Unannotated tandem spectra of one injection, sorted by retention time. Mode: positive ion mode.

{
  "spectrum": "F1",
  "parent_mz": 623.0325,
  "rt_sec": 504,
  "productMz": [289.929, 331.945, 351.954, 353.945, 373.956, 393.961, 413.971, 415.963, 455.982, 457.979, 475.988, 477.986, 540.004, 541.008, 558.015, 623.031],
  "intensity": [52, 111, 68, 65, 51, 154, 117, 152, 181, 58, 231, 492, 999, 94, 345, 949]
}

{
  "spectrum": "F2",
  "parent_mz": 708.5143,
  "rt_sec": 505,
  "productMz": [226.936, 439.201, 495.262, 496.264, 497.267, 498.267, 551.327, 552.329, 553.331, 607.391, 608.395, 609.400, 663.454, 664.455, 665.465, 706.148, 706.473, 706.824],
  "intensity": [41, 124, 712, 293, 32, 39, 999, 310, 65, 746, 327, 88, 550, 347, 108, 102, 41, 43]
}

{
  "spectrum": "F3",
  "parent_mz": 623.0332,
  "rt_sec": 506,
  "productMz": [125.966, 287.935, 289.933, 329.947, 331.942, 351.953, 353.947, 393.962, 394.973, 395.961, 413.971, 415.964, 455.983, 457.983, 475.991, 477.987, 540.004, 541.005, 558.018, 623.032],
  "intensity": [44, 47, 77, 44, 131, 65, 61, 223, 43, 44, 165, 151, 175, 61, 221, 364, 999, 122, 274, 998]
}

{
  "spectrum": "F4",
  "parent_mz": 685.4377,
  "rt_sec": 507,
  "productMz": [685.438],
  "intensity": [999]
}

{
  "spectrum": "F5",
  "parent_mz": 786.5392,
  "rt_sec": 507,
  "productMz": [99.051, 105.040, 122.069, 123.067, 124.060, 124.089, 125.062, 495.266, 496.263, 551.328, 552.332, 553.330, 607.396, 608.391, 609.389, 663.457, 664.454, 665.463, 784.151, 784.211],
  "intensity": [32, 138, 194, 40, 999, 33, 115, 275, 74, 319, 149, 54, 289, 210, 57, 313, 155, 51, 31, 31]
}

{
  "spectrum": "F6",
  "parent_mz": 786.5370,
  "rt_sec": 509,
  "productMz": [105.040, 122.070, 123.068, 124.060, 125.062, 226.934, 439.196, 495.262, 496.262, 551.325, 552.327, 553.342, 607.394, 608.396, 663.458, 664.465, 665.457, 783.193, 784.124],
  "intensity": [127, 214, 59, 999, 87, 46, 45, 256, 81, 395, 136, 38, 379, 132, 335, 161, 41, 44, 35]
}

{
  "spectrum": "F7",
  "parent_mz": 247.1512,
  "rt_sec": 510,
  "productMz": [83.027, 107.031, 124.060, 125.063, 148.062, 149.063, 165.091, 189.094],
  "intensity": [44, 83, 999, 73, 253, 41, 103, 38]
}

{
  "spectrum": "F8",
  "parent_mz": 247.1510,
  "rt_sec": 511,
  "productMz": [83.027, 107.032, 124.060, 125.064, 148.063, 165.090],
  "intensity": [34, 81, 999, 38, 227, 104]
}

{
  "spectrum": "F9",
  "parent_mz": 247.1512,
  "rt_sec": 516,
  "productMz": [107.031, 124.060, 125.063, 148.062, 165.090],
  "intensity": [101, 999, 81, 205, 60]
}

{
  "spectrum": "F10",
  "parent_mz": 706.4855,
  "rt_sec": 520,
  "productMz": [158.940, 194.985, 216.911, 226.932, 273.175, 343.921, 371.227, 437.185, 447.313, 496.838, 525.851, 551.327, 607.388, 663.453, 664.456, 703.460, 704.460, 706.483],
  "intensity": [67, 96, 55, 193, 36, 43, 42, 52, 36, 42, 46, 94, 152, 73, 46, 54, 60, 999]
}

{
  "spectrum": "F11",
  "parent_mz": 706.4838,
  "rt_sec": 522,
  "productMz": [158.941, 186.100, 194.985, 196.973, 207.941, 215.127, 216.905, 226.934, 311.288, 322.694, 322.970, 380.247, 438.277, 505.334, 524.339, 525.352, 607.408, 608.394, 663.454, 703.464, 704.435, 706.485],
  "intensity": [31, 52, 44, 51, 44, 29, 27, 128, 26, 31, 34, 33, 60, 26, 31, 29, 63, 28, 28, 35, 35, 999]
}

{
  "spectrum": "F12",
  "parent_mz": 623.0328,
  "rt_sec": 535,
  "productMz": [269.925, 283.251, 287.934, 289.928, 290.918, 291.931, 331.941, 351.951, 373.960, 393.964, 395.962, 413.968, 415.970, 455.981, 457.971, 475.992, 477.983, 540.004, 541.010, 558.012, 620.707, 623.031],
  "intensity": [46, 46, 51, 60, 44, 50, 60, 63, 43, 245, 42, 117, 134, 148, 45, 235, 277, 820, 93, 313, 50, 999]
}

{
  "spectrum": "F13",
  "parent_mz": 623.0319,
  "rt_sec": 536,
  "productMz": [208.947, 226.936, 243.923, 269.921, 283.251, 291.926, 331.945, 333.946, 351.953, 373.951, 393.963, 413.970, 415.968, 455.983, 457.978, 475.989, 477.984, 540.003, 541.003, 558.013, 620.711, 623.032],
  "intensity": [50, 77, 63, 64, 60, 56, 136, 61, 110, 51, 248, 211, 127, 155, 51, 215, 501, 999, 66, 306, 60, 987]
}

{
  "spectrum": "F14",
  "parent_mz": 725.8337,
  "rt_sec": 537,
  "productMz": [158.942, 216.905, 226.934, 351.218, 352.888, 467.314, 496.332, 572.967, 663.444, 685.436, 686.384, 686.440, 687.433, 725.831],
  "intensity": [52, 36, 136, 47, 39, 46, 44, 35, 39, 862, 38, 384, 85, 999]
}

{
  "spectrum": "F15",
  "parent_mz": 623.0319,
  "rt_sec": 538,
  "productMz": [287.932, 289.931, 311.929, 331.943, 349.956, 351.951, 353.950, 373.955, 393.963, 394.968, 413.965, 415.968, 416.945, 455.985, 475.988, 477.984, 540.003, 541.006, 558.017, 559.018, 620.714, 623.033],
  "intensity": [45, 72, 72, 71, 52, 94, 72, 47, 171, 45, 102, 122, 51, 197, 194, 306, 868, 67, 294, 45, 44, 999]
}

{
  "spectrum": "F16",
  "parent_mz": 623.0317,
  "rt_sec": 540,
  "productMz": [158.941, 216.903, 226.937, 247.922, 329.947, 331.947, 333.942, 351.952, 393.963, 411.980, 413.973, 415.964, 455.985, 457.979, 475.989, 477.985, 519.997, 540.003, 541.010, 558.013, 621.419, 623.029],
  "intensity": [48, 44, 54, 44, 55, 50, 55, 87, 157, 44, 83, 169, 200, 73, 176, 326, 42, 865, 59, 329, 47, 999]
}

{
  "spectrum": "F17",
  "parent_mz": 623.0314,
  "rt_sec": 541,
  "productMz": [158.941, 226.933, 289.929, 291.929, 331.948, 333.938, 351.953, 353.945, 393.963, 395.964, 413.970, 415.966, 455.981, 457.980, 475.992, 477.983, 540.005, 541.006, 558.016, 559.015, 623.032],
  "intensity": [63, 61, 52, 43, 66, 51, 68, 47, 194, 54, 111, 143, 232, 89, 127, 298, 863, 93, 250, 56, 999]
}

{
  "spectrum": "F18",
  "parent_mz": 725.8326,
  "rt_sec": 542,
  "productMz": [64.941, 90.947, 158.939, 198.957, 207.940, 216.911, 226.936, 437.181, 438.281, 438.791, 447.286, 496.835, 505.336, 551.497, 685.441, 686.446, 687.444, 725.832],
  "intensity": [40, 51, 57, 40, 47, 69, 140, 42, 48, 37, 41, 50, 35, 50, 655, 383, 58, 999]
}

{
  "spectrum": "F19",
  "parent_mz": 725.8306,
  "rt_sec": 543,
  "productMz": [80.999, 157.079, 158.937, 194.987, 200.937, 207.937, 216.908, 226.935, 437.191, 685.437, 686.447, 687.434, 724.066, 725.830],
  "intensity": [36, 38, 47, 42, 41, 51, 103, 123, 50, 489, 331, 50, 39, 999]
}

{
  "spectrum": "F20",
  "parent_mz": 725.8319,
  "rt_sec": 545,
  "productMz": [117.064, 158.942, 216.907, 226.935, 380.240, 437.186, 551.502, 685.437, 686.440, 687.449, 725.830],
  "intensity": [59, 53, 74, 275, 88, 77, 56, 658, 232, 80, 999]
}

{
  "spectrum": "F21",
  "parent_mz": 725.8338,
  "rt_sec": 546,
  "productMz": [158.943, 194.981, 210.035, 216.903, 218.901, 226.935, 299.244, 438.782, 551.509, 552.501, 685.436, 686.439, 687.443, 723.679, 725.831],
  "intensity": [99, 57, 56, 49, 53, 148, 42, 50, 47, 46, 586, 226, 99, 50, 999]
}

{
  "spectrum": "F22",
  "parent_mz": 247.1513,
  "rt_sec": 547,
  "productMz": [83.027, 107.031, 124.060, 125.062, 148.063, 165.091],
  "intensity": [53, 86, 999, 48, 256, 113]
}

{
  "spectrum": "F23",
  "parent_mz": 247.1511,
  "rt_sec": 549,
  "productMz": [107.031, 124.060, 125.062, 148.063, 165.091],
  "intensity": [87, 999, 51, 199, 103]
}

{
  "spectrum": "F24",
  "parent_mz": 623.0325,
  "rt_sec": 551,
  "productMz": [287.935, 289.931, 290.914, 331.945, 351.950, 352.934, 353.945, 373.954, 391.965, 393.964, 413.971, 415.966, 455.982, 457.975, 475.991, 477.985, 540.003, 541.005, 558.016, 559.024, 623.032],
  "intensity": [50, 77, 54, 110, 67, 39, 48, 40, 38, 215, 109, 117, 149, 73, 176, 329, 990, 70, 289, 39, 999]
}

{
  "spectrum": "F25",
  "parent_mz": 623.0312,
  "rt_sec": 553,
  "productMz": [125.965, 289.931, 290.914, 311.935, 331.944, 349.955, 351.951, 352.935, 353.948, 393.962, 395.960, 413.972, 415.967, 416.954, 455.983, 457.984, 475.991, 477.985, 540.003, 541.006, 558.015, 623.031],
  "intensity": [44, 75, 47, 46, 114, 44, 72, 43, 45, 242, 71, 130, 141, 44, 186, 61, 195, 402, 999, 84, 313, 979]
}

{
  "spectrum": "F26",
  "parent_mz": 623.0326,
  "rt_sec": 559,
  "productMz": [287.934, 289.930, 291.926, 331.945, 351.950, 353.946, 393.963, 395.959, 413.971, 415.966, 455.983, 457.978, 475.989, 477.985, 540.003, 541.006, 558.014, 623.031],
  "intensity": [42, 63, 40, 113, 82, 54, 209, 43, 155, 129, 189, 77, 218, 371, 999, 83, 288, 898]
}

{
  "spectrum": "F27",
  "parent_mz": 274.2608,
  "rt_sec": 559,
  "productMz": [88.044, 102.062, 149.069, 230.232, 254.232, 256.249, 274.259],
  "intensity": [52, 57, 59, 60, 81, 249, 999]
}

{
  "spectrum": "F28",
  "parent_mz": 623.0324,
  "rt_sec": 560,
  "productMz": [125.965, 269.923, 289.932, 290.915, 291.925, 329.946, 331.943, 351.951, 353.949, 393.964, 395.962, 413.972, 415.965, 455.982, 457.978, 475.990, 477.986, 478.988, 540.004, 541.006, 558.014, 623.032],
  "intensity": [52, 42, 75, 44, 50, 50, 133, 89, 41, 237, 43, 111, 116, 210, 74, 251, 380, 50, 999, 115, 314, 900]
}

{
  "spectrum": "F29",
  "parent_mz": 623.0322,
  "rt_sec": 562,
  "productMz": [269.923, 287.935, 289.930, 290.913, 329.951, 331.945, 351.950, 353.943, 373.955, 393.963, 413.972, 415.966, 455.983, 457.979, 475.989, 477.985, 540.005, 541.007, 558.015, 623.032],
  "intensity": [44, 40, 67, 57, 44, 114, 84, 57, 43, 221, 178, 154, 182, 81, 227, 387, 999, 116, 299, 851]
}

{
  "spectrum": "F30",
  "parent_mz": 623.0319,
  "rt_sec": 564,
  "productMz": [269.923, 289.931, 290.914, 291.927, 329.948, 331.943, 351.951, 352.933, 353.945, 393.964, 395.959, 413.970, 415.967, 455.982, 457.977, 475.990, 477.986, 478.981, 540.004, 541.006, 558.016, 623.033],
  "intensity": [51, 72, 46, 46, 45, 104, 82, 44, 59, 250, 53, 180, 155, 211, 83, 231, 386, 48, 999, 96, 356, 918]
}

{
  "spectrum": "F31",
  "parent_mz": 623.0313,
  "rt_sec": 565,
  "productMz": [125.964, 269.924, 289.930, 290.916, 311.935, 331.942, 333.939, 351.951, 353.949, 373.956, 391.969, 393.963, 413.972, 415.966, 455.983, 457.979, 475.989, 477.984, 540.004, 541.006, 558.014, 623.031],
  "intensity": [49, 42, 79, 43, 45, 111, 42, 77, 40, 59, 39, 246, 164, 122, 201, 56, 252, 367, 999, 96, 327, 885]
}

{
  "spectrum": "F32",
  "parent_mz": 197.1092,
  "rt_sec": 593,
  "productMz": [70.030, 72.047, 98.029, 100.043, 111.997, 115.029, 124.085, 130.976, 137.044, 141.113, 149.085, 152.083, 153.044, 154.050, 155.055, 169.111, 170.111, 176.957, 195.093, 197.110],
  "intensity": [388, 147, 414, 167, 91, 43, 461, 56, 75, 113, 53, 68, 185, 999, 46, 284, 44, 75, 100, 410]
}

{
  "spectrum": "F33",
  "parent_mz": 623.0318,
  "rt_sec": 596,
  "productMz": [289.931, 290.916, 331.944, 351.950, 393.963, 395.960, 413.971, 415.967, 455.983, 457.979, 475.990, 477.985, 540.004, 541.006, 558.015, 623.032],
  "intensity": [69, 46, 102, 78, 224, 41, 136, 147, 181, 61, 215, 381, 999, 83, 326, 950]
}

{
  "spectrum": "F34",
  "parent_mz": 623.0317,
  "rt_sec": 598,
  "productMz": [289.931, 331.943, 351.951, 353.946, 393.963, 413.970, 415.966, 455.982, 457.981, 475.989, 477.985, 540.004, 541.007, 558.015, 623.032],
  "intensity": [71, 111, 87, 54, 209, 133, 133, 192, 56, 236, 385, 987, 108, 331, 999]
}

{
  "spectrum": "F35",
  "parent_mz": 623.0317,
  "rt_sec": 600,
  "productMz": [125.964, 269.923, 289.931, 331.944, 351.950, 353.948, 393.964, 413.971, 415.967, 455.983, 457.980, 475.989, 477.986, 478.982, 540.004, 541.006, 558.016, 623.031],
  "intensity": [44, 45, 56, 95, 75, 40, 189, 132, 116, 193, 60, 207, 371, 43, 999, 93, 304, 922]
}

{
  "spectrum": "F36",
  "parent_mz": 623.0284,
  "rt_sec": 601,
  "productMz": [287.934, 289.929, 331.941, 351.950, 393.961, 413.968, 415.964, 455.981, 457.976, 475.988, 477.982, 540.001, 541.004, 558.013, 623.028],
  "intensity": [40, 52, 88, 81, 200, 137, 122, 182, 54, 209, 351, 957, 87, 290, 999]
}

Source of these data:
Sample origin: Staphylococcus sp.
Mass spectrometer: impact HD
Study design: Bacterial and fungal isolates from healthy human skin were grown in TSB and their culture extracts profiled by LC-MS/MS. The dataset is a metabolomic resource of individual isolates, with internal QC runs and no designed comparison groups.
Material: culture extract of skin isolate
Medium: TSB
Setting: human skin isolate
Extract: SPE HLB, 100% MeOH elution
Title: Human Skin Microbiome Isolates
MassIVE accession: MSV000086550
